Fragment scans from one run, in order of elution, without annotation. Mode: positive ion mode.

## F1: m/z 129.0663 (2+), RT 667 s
{"peak_mz": [56.050, 57.034, 83.061, 129.066],
 "rel": [5, 4, 100, 40]}

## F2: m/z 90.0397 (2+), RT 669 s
{"peak_mz": [61.956, 64.477, 69.774, 69.844, 69.848, 72.723, 72.737, 72.766, 72.787, 75.862, 75.915, 75.921, 75.934, 77.940, 79.193, 79.249, 79.254, 79.270, 82.753, 82.814, 82.820, 82.836, 82.869, 86.362, 86.625, 94.992, 95.072, 107.875],
 "rel": [48, 53, 54, 76, 56, 62, 51, 51, 96, 65, 73, 63, 64, 56, 62, 71, 100, 60, 48, 75, 62, 48, 51, 61, 72, 47, 49, 56]}

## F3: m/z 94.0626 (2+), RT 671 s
{"peak_mz": [50.469, 54.124, 58.933, 62.477, 64.413, 70.693, 77.939, 78.553, 82.081, 82.086, 85.769, 85.858, 86.359, 94.063, 104.146, 107.874, 110.472],
 "rel": [18, 21, 21, 20, 25, 29, 31, 30, 23, 28, 23, 27, 25, 100, 22, 27, 24]}

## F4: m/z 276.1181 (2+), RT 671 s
{"peak_mz": [58.066, 70.066, 72.082, 80.050, 81.034, 84.081, 87.056, 90.056, 97.029, 98.060, 102.092, 114.067, 122.072, 124.051, 132.077, 138.067, 170.056, 184.071, 186.088, 240.098, 258.109, 276.119],
 "rel": [2, 1, 2, 1, 1, 1, 2, 5, 2, 1, 15, 2, 1, 1, 4, 1, 2, 1, 1, 1, 5, 100]}

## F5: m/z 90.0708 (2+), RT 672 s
{"peak_mz": [59.058, 66.506, 69.128, 72.144, 72.178, 72.184, 75.120, 75.261, 75.267, 75.289, 75.294, 77.773, 78.575, 78.581, 78.703, 82.106, 85.863, 85.881, 109.323],
 "rel": [49, 51, 54, 58, 72, 61, 60, 81, 75, 100, 66, 58, 77, 75, 63, 75, 55, 67, 55]}

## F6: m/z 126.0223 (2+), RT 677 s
{"peak_mz": [108.012, 108.996, 126.022],
 "rel": [45, 2, 100]}

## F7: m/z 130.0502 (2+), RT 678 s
{"peak_mz": [56.050, 84.045, 84.081, 130.050],
 "rel": [5, 100, 5, 22]}

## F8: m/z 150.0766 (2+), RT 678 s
{"peak_mz": [56.050, 60.045, 61.011, 72.045, 73.029, 76.002, 84.045, 85.029, 104.053, 104.071, 114.056, 122.007, 132.066, 133.032, 150.076],
 "rel": [6, 7, 3, 47, 3, 4, 4, 13, 6, 3, 14, 4, 100, 3, 8]}

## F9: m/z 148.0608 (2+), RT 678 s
{"peak_mz": [56.051, 70.030, 74.007, 84.045, 85.088, 86.061, 88.040, 102.001, 102.055, 120.012, 130.050, 130.087, 131.592, 148.061],
 "rel": [3, 5, 100, 49, 2, 3, 77, 20, 14, 74, 13, 7, 2, 19]}

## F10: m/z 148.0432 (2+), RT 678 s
{"peak_mz": [56.050, 70.030, 71.050, 74.007, 74.494, 77.741, 77.765, 81.260, 81.330, 84.045, 84.970, 85.066, 85.071, 86.061, 88.040, 102.001, 102.055, 120.012, 130.050, 130.087, 131.071, 148.043],
 "rel": [2, 6, 2, 98, 2, 2, 2, 2, 2, 44, 2, 2, 2, 3, 79, 16, 14, 60, 17, 3, 2, 100]}

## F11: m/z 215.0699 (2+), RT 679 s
{"peak_mz": [90.056, 126.022, 185.603],
 "rel": [100, 11, 2]}

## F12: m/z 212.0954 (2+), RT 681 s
{"peak_mz": [58.066, 59.050, 70.066, 72.082, 88.076, 90.092, 112.040, 123.011, 140.034, 168.069, 195.078, 212.095],
 "rel": [4, 1, 1, 4, 2, 3, 5, 3, 5, 1, 1, 100]}

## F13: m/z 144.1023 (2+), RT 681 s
{"peak_mz": [56.050, 68.050, 74.781, 77.988, 78.034, 78.067, 78.166, 78.195, 79.055, 80.050, 81.071, 81.540, 81.575, 82.066, 84.045, 85.281, 85.287, 85.318, 85.439, 97.065, 98.061, 98.097, 107.865, 108.081, 109.065, 126.092, 132.006, 144.102],
 "rel": [1, 1, 1, 1, 1, 1, 1, 1, 1, 6, 4, 1, 1, 10, 1, 1, 1, 1, 1, 4, 2, 1, 1, 9, 3, 20, 1, 100]}

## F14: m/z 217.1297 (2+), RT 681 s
{"peak_mz": [60.057, 70.066, 71.050, 72.081, 74.024, 77.778, 77.787, 77.938, 81.272, 85.008, 85.025, 85.142, 88.077, 90.056, 112.076, 112.087, 113.071, 114.092, 115.087, 116.071, 130.098, 157.097, 158.081, 175.121, 176.093, 199.120, 200.103, 217.130],
 "rel": [1, 31, 6, 4, 3, 1, 1, 1, 1, 1, 1, 1, 1, 2, 1, 3, 3, 1, 4, 5, 1, 9, 18, 5, 1, 1, 14, 100]}

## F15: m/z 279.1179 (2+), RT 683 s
{"peak_mz": [56.050, 70.066, 75.668, 77.939, 79.124, 79.203, 79.403, 84.045, 84.081, 86.360, 86.563, 90.056, 99.613, 102.056, 107.875, 116.072, 121.783, 130.050, 144.066, 146.028, 148.061, 149.023, 154.415, 172.060, 182.405, 190.071, 258.598, 261.116],
 "rel": [2, 2, 2, 2, 2, 2, 3, 65, 3, 4, 3, 35, 2, 10, 3, 2, 3, 100, 8, 3, 18, 17, 2, 50, 2, 94, 2, 8]}

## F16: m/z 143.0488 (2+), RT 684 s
{"peak_mz": [54.125, 74.695, 74.718, 77.787, 77.843, 77.938, 77.994, 78.000, 78.009, 78.052, 78.060, 78.106, 78.111, 78.174, 78.186, 78.203, 78.208, 81.496, 81.719, 85.210, 89.216, 96.222, 107.872, 119.114, 120.573, 126.022, 132.020, 161.918],
 "rel": [7, 6, 7, 6, 7, 9, 6, 8, 8, 7, 7, 7, 6, 6, 6, 6, 7, 8, 8, 10, 10, 10, 6, 7, 7, 100, 6, 7]}

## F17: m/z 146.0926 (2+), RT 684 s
{"peak_mz": [55.055, 56.050, 60.057, 60.082, 67.055, 68.050, 69.034, 72.045, 74.061, 80.050, 81.034, 82.066, 83.050, 84.045, 85.029, 86.061, 87.045, 98.061, 100.076, 104.071, 110.061, 111.044, 111.056, 128.071, 128.082, 129.055, 129.066, 146.093],
 "rel": [4, 4, 11, 4, 3, 2, 5, 6, 2, 9, 26, 13, 16, 5, 3, 32, 44, 4, 3, 12, 19, 22, 4, 31, 9, 17, 3, 100]}

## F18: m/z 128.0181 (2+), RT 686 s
{"peak_mz": [72.107, 72.179, 75.244, 75.284, 75.338, 78.630, 78.657, 78.678, 78.692, 80.050, 81.035, 82.066, 86.001, 86.061, 89.793, 94.155, 96.221, 107.865, 107.876, 108.012, 110.008, 110.060, 110.992, 121.776, 128.018, 132.637, 138.558],
 "rel": [1, 1, 1, 1, 1, 1, 1, 1, 1, 2, 1, 11, 2, 1, 1, 1, 1, 1, 1, 1, 44, 5, 1, 2, 100, 1, 1]}

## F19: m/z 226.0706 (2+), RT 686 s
{"peak_mz": [56.050, 57.034, 67.055, 68.050, 68.059, 71.014, 84.082, 85.029, 85.085, 96.045, 97.048, 130.087, 131.034, 131.090, 181.105, 226.071],
 "rel": [8, 4, 5, 3, 4, 3, 100, 33, 74, 98, 20, 58, 10, 66, 5, 80]}

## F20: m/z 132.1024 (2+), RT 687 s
{"peak_mz": [58.066, 60.045, 68.050, 69.071, 72.045, 85.029, 86.061, 86.097, 90.056, 114.056, 132.102],
 "rel": [5, 5, 26, 4, 35, 10, 100, 35, 44, 11, 3]}

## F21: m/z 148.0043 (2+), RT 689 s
{"peak_mz": [56.050, 71.014, 71.050, 74.007, 84.045, 85.048, 88.040, 88.076, 89.024, 102.056, 112.076, 113.060, 120.012, 130.050, 130.086, 131.054, 131.071, 148.004],
 "rel": [8, 4, 21, 11, 100, 4, 7, 3, 12, 29, 7, 23, 7, 30, 11, 6, 10, 4]}

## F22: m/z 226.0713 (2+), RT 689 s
{"peak_mz": [56.050, 57.034, 57.054, 67.055, 68.058, 84.081, 85.029, 85.085, 96.045, 97.048, 130.086, 131.034, 131.090, 181.106, 226.071],
 "rel": [7, 3, 2, 5, 3, 100, 24, 80, 88, 20, 62, 6, 67, 4, 55]}

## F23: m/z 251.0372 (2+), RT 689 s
{"peak_mz": [108.012, 126.022],
 "rel": [6, 100]}

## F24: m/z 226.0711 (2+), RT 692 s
{"peak_mz": [56.050, 57.054, 67.055, 68.058, 84.082, 85.029, 85.085, 96.045, 97.048, 130.087, 131.034, 131.090, 181.106, 226.072],
 "rel": [8, 3, 4, 4, 100, 16, 76, 65, 22, 63, 4, 70, 4, 37]}

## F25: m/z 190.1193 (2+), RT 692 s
{"peak_mz": [56.050, 84.045, 84.081, 85.085, 102.056, 127.087, 129.102, 130.050, 130.106, 131.090, 144.066, 148.061, 148.116, 154.050, 172.060, 173.092],
 "rel": [6, 56, 22, 17, 13, 9, 5, 100, 13, 3, 6, 23, 2, 2, 7, 16]}

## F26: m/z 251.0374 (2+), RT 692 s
{"peak_mz": [108.012, 126.022],
 "rel": [5, 100]}

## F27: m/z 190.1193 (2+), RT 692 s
{"peak_mz": [56.050, 84.045, 84.082, 85.085, 102.056, 127.087, 129.102, 130.050, 130.088, 130.106, 131.090, 144.066, 148.061, 148.117, 154.050, 172.060, 173.092],
 "rel": [6, 58, 24, 18, 13, 9, 5, 100, 2, 13, 3, 5, 21, 3, 2, 6, 18]}

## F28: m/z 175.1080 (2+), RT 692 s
{"peak_mz": [56.050, 68.050, 70.066, 71.050, 83.061, 84.045, 102.056, 111.056, 112.076, 115.087, 116.071, 129.066, 130.050, 133.097, 139.050, 139.087, 152.968, 157.061, 157.097, 158.081, 175.108],
 "rel": [15, 5, 65, 7, 17, 41, 4, 13, 10, 100, 20, 20, 19, 3, 2, 9, 2, 38, 24, 34, 25]}

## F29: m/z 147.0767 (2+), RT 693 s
{"peak_mz": [56.050, 84.045, 84.081, 87.064, 88.048, 101.072, 130.050, 130.086, 147.077],
 "rel": [5, 100, 3, 3, 5, 7, 86, 3, 10]}

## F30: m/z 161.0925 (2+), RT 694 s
{"peak_mz": [72.045, 73.029, 74.061, 77.626, 81.215, 81.244, 84.045, 84.952, 90.056, 96.217, 114.055, 120.066, 132.066, 143.082, 144.066, 161.092],
 "rel": [8, 7, 7, 2, 2, 3, 2, 2, 100, 2, 49, 6, 10, 20, 26, 69]}

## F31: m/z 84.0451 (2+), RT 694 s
{"peak_mz": [54.123, 56.050, 63.832, 66.221, 66.296, 67.055, 69.131, 69.168, 71.933, 71.937, 72.043, 75.142, 75.169, 78.198, 78.250, 78.339, 78.347, 78.450, 78.474, 78.489, 78.519, 81.971, 81.976, 84.045, 94.104, 96.218, 99.407, 103.717],
 "rel": [1, 47, 1, 1, 1, 2, 2, 1, 1, 1, 1, 1, 1, 1, 1, 1, 1, 1, 1, 1, 1, 1, 1, 100, 1, 1, 1, 1]}

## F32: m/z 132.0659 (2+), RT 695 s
{"peak_mz": [60.045, 60.057, 68.050, 69.071, 72.045, 72.056, 78.628, 78.660, 79.055, 81.958, 84.045, 85.029, 85.693, 85.822, 86.019, 86.061, 86.097, 89.892, 90.056, 96.218, 107.872, 114.055, 114.067, 114.092, 115.051, 121.778, 132.066, 138.556],
 "rel": [5, 5, 23, 14, 46, 25, 2, 2, 3, 3, 3, 15, 3, 4, 2, 99, 100, 2, 58, 4, 3, 19, 12, 22, 9, 3, 55, 2]}

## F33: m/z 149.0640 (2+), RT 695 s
{"peak_mz": [56.050, 57.054, 84.045, 85.048, 102.055, 103.059, 114.064, 131.054, 149.064],
 "rel": [6, 8, 30, 100, 9, 34, 4, 42, 17]}

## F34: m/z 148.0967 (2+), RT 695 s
{"peak_mz": [56.050, 71.050, 84.045, 102.056, 130.050, 148.097],
 "rel": [7, 2, 100, 35, 35, 3]}

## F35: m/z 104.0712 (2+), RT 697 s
{"peak_mz": [58.066, 69.034, 86.061, 87.045, 104.071],
 "rel": [10, 26, 31, 100, 9]}

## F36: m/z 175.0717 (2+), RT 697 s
{"peak_mz": [56.050, 68.050, 70.066, 71.050, 74.024, 83.061, 84.045, 88.076, 97.076, 102.055, 111.056, 112.076, 115.087, 116.071, 129.066, 130.050, 133.097, 139.087, 157.061, 157.097, 158.081, 175.072],
 "rel": [7, 3, 69, 8, 4, 9, 22, 3, 2, 2, 6, 9, 100, 21, 10, 11, 6, 9, 22, 23, 39, 48]}

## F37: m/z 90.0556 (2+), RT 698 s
{"peak_mz": [61.029, 64.455, 64.466, 64.484, 67.085, 69.708, 69.745, 69.852, 72.045, 72.082, 72.674, 72.755, 72.776, 72.793, 72.875, 75.918, 75.924, 75.983, 77.940, 79.242, 79.254, 79.261, 79.284, 79.324, 86.362, 86.704, 90.056, 99.758],
 "rel": [8, 2, 2, 2, 3, 2, 2, 3, 58, 22, 2, 2, 3, 2, 2, 2, 4, 2, 3, 2, 2, 3, 2, 2, 3, 2, 100, 2]}

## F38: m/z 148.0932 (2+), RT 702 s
{"peak_mz": [56.050, 84.045, 102.056, 130.050],
 "rel": [8, 100, 30, 30]}

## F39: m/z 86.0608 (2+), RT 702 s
{"peak_mz": [68.050, 69.034, 86.061],
 "rel": [5, 100, 52]}

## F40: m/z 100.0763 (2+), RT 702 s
{"peak_mz": [55.055, 56.050, 57.034, 72.082, 82.066, 100.076],
 "rel": [3, 61, 4, 9, 6, 100]}

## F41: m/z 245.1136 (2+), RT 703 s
{"peak_mz": [56.050, 70.066, 84.045, 84.081, 85.085, 102.056, 116.071, 181.097, 209.093, 227.103, 245.114],
 "rel": [5, 33, 35, 7, 5, 2, 49, 9, 9, 100, 3]}

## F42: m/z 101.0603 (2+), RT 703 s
{"peak_mz": [53.040, 55.055, 57.054, 59.050, 83.050, 101.060],
 "rel": [2, 100, 3, 31, 17, 41]}

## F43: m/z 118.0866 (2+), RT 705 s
{"peak_mz": [55.055, 56.050, 59.050, 72.082, 82.066, 83.050, 100.076, 101.060, 118.087],
 "rel": [48, 35, 11, 6, 3, 18, 31, 100, 14]}

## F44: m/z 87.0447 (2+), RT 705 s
{"peak_mz": [69.034, 70.038, 77.937, 87.045],
 "rel": [1, 10, 1, 100]}

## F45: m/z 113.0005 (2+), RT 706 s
{"peak_mz": [77.816, 77.845, 77.948, 81.418, 98.985, 107.885, 113.000],
 "rel": [1, 1, 1, 1, 2, 1, 100]}

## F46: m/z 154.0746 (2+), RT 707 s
{"peak_mz": [60.057, 89.056, 107.066, 113.000, 136.064, 154.074],
 "rel": [10, 100, 36, 28, 39, 16]}

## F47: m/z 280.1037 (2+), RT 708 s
{"peak_mz": [68.050, 69.035, 70.066, 81.034, 84.045, 85.029, 87.032, 97.029, 98.061, 102.056, 114.056, 130.050, 131.059, 134.060, 180.066, 208.061, 216.087, 226.071, 234.098, 244.082, 262.092, 280.101],
 "rel": [4, 4, 2, 12, 11, 6, 10, 13, 4, 4, 2, 4, 5, 2, 20, 2, 13, 29, 5, 44, 100, 16]}

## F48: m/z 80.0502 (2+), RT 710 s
{"peak_mz": [53.040, 80.050],
 "rel": [1, 100]}

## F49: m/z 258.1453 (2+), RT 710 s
{"peak_mz": [56.050, 70.066, 84.045, 84.082, 96.081, 101.108, 102.055, 129.103, 130.086, 147.113, 157.097, 222.124, 240.135, 241.117, 258.145],
 "rel": [6, 2, 24, 59, 2, 2, 3, 37, 6, 8, 5, 4, 11, 3, 100]}

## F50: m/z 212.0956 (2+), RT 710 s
{"peak_mz": [58.066, 70.066, 72.082, 88.076, 90.092, 96.045, 122.060, 123.011, 166.051, 168.067, 212.095],
 "rel": [5, 1, 4, 3, 3, 7, 1, 3, 1, 2, 100]}

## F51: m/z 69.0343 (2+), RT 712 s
{"peak_mz": [53.003, 54.128, 57.084, 58.087, 58.935, 60.666, 61.637, 63.949, 64.415, 66.485, 69.034, 72.116, 72.293, 75.164, 75.350, 77.411, 78.447, 78.548, 78.637, 78.737, 82.101, 82.226, 85.762, 89.991],
 "rel": [2, 2, 1, 1, 2, 1, 1, 1, 1, 1, 100, 2, 1, 2, 2, 1, 2, 1, 1, 2, 2, 2, 2, 2]}

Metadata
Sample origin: Homo sapiens
MS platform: Thermo Q Exactive HF hybrid Orbitrap
Clinical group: peanut allergic
Time: infancy
Material: feces
Run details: chromatography: HILIC; SeQuant ZIC-pHILIC (150 x 2.1 mm,5um); allergic infant: Allergic infant
Data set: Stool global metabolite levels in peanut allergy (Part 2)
